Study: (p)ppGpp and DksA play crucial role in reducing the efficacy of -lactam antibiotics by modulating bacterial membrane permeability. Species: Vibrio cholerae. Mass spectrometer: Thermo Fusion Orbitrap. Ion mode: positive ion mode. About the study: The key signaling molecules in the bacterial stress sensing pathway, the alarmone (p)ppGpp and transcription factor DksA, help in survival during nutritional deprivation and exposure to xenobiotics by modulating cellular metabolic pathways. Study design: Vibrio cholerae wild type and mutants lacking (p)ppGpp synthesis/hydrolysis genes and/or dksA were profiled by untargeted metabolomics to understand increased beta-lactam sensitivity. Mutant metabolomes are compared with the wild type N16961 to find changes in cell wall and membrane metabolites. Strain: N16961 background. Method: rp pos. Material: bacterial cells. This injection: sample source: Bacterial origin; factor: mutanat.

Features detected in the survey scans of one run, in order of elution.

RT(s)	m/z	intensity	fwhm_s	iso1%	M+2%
6	217.107	6.1e3	25	-	-
8	129.055	8.7e3	11	-	-
8	138.055	3.3e3	14	-	-
10	141.091	1.3e4	7	-	-
10	405.124	5.4e3	11	-	-
10	272.230	4.9e3	19	-	-
11	98.060	4.3e3	12	-	-
11	195.101	3.9e3	14	-	-
13	265.216	4.7e3	18	-	-
13	191.179	4.5e3	19	-	-
13	164.979	4.2e3	23	-	-
15	183.102	8.8e3	19	-	-
15	136.120	4.9e3	11	-	-
15	203.107	4.3e3	16	-	-
17	465.128	3.2e3	9	-	-
17	243.196	3.1e3	21	-	-
17	147.966	3.0e3	12	-	-
19	84.081	5.6e3	23	-	-
20	177.127	4.8e3	18	-	-
20	229.144	4.6e3	11	-	-
22	163.061	5.5e3	25	-	-
22	105.935	4.7e3	9	-	-
22	101.023	3.9e3	19	-	-
22	278.233	3.1e3	16	-	-
24	95.049	4.1e3	27	-	-
24	404.128	3.3e3	12	-	-
26	104.071	4.4e3	14	-	-
26	189.992	2.9e3	11	-	-
27	226.159	4.6e3	19	-	-
27	464.131	4.5e3	7	-	-
27	205.988	3.8e3	16	-	-
29	272.267	4.2e3	21	-	-
31	430.089	4.9e3	21	-	-
31	81.045	4.1e3	18	-	-
33	166.986	3.3e4	5	-	-
33	203.059	2.2e4	5	-	-
36	301.141	4.1e4	7	-	-
36	215.125	3.9e4	12	-	-
36	441.298	3.4e4	9	-	-
36	185.115	3.4e4	9	-	-
36	225.182	2.3e4	9	-	-
36	193.120	1.9e4	12	-	-
42	150.112	4.5e4	5	-	-
42	243.026	3.2e4	7	-	-
43	360.069	2.3e4	7	-	-
43	315.059	2.3e4	7	-	-
45	113.023	1.7e4	9	-	-
45	99.044	1.3e4	80	-	-
45	85.029	1.3e4	11	-	-
45	117.055	1.1e4	12	-	-
47	115.037	3.6e4	5	-	-
47	186.076	3.2e4	7	-	-
47	405.010	2.6e4	16	-	-
47	260.053	2.2e4	7	-	-
47	138.055	1.6e4	9	-	-
47	93.055	1.2e4	12	-	-
47	146.081	1.0e4	19	-	-
47	485.064	7.5e3	9	-	-
49	276.119	4.5e4	7	-	-
49	667.229	4.0e4	7	-	-
49	262.103	4.0e4	7	-	-
49	315.080	3.7e4	5	-	-
49	487.166	3.5e4	5	-	-
49	428.037	3.4e4	12	-	-
49	144.066	2.8e4	11	-	-
49	649.219	2.6e4	7	-	-
49	706.066	2.4e4	7	-	-
49	829.282	2.3e4	5	-	-
49	127.039	2.2e4	12	-	-
49	522.203	2.2e4	7	-	-
49	145.050	2.2e4	12	-	-
49	173.092	2.0e4	7	-	-
49	206.102	1.7e4	9	-	-
49	263.087	1.5e4	9	-	-
49	163.060	9.6e3	21	-	-
49	119.017	8.4e3	7	-	-
49	158.081	7.2e3	35	-	-
50	381.079	4.4e4	9	-	-
50	346.041	3.9e4	9	-	-
50	484.201	2.6e4	5	-	-
50	689.211	2.2e4	11	-	-
50	159.063	2.0e4	7	-	-
50	130.965	1.3e4	7	-	-
50	206.066	1.2e4	11	-	-
50	582.061	1.1e4	11	-	-
50	250.112	1.0e4	14	-	-
50	246.181	6.2e3	7	-	-
52	652.053	1.2e4	18	-	-
52	211.206	5.6e3	18	-	-
54	362.985	1.7e4	53	-	-
54	237.079	1.2e4	41	-	-
54	307.039	1.1e4	12	-	-
54	487.178	7.4e3	9	-	-
54	214.089	6.5e3	23	-	-
54	165.139	6.4e3	53	-	-
54	223.169	5.6e3	14	-	-
56	322.993	3.6e4	53	-	-
56	178.993	3.2e4	11	-	-
56	204.992	1.3e4	11	-	-
56	163.148	5.9e3	14	-	-
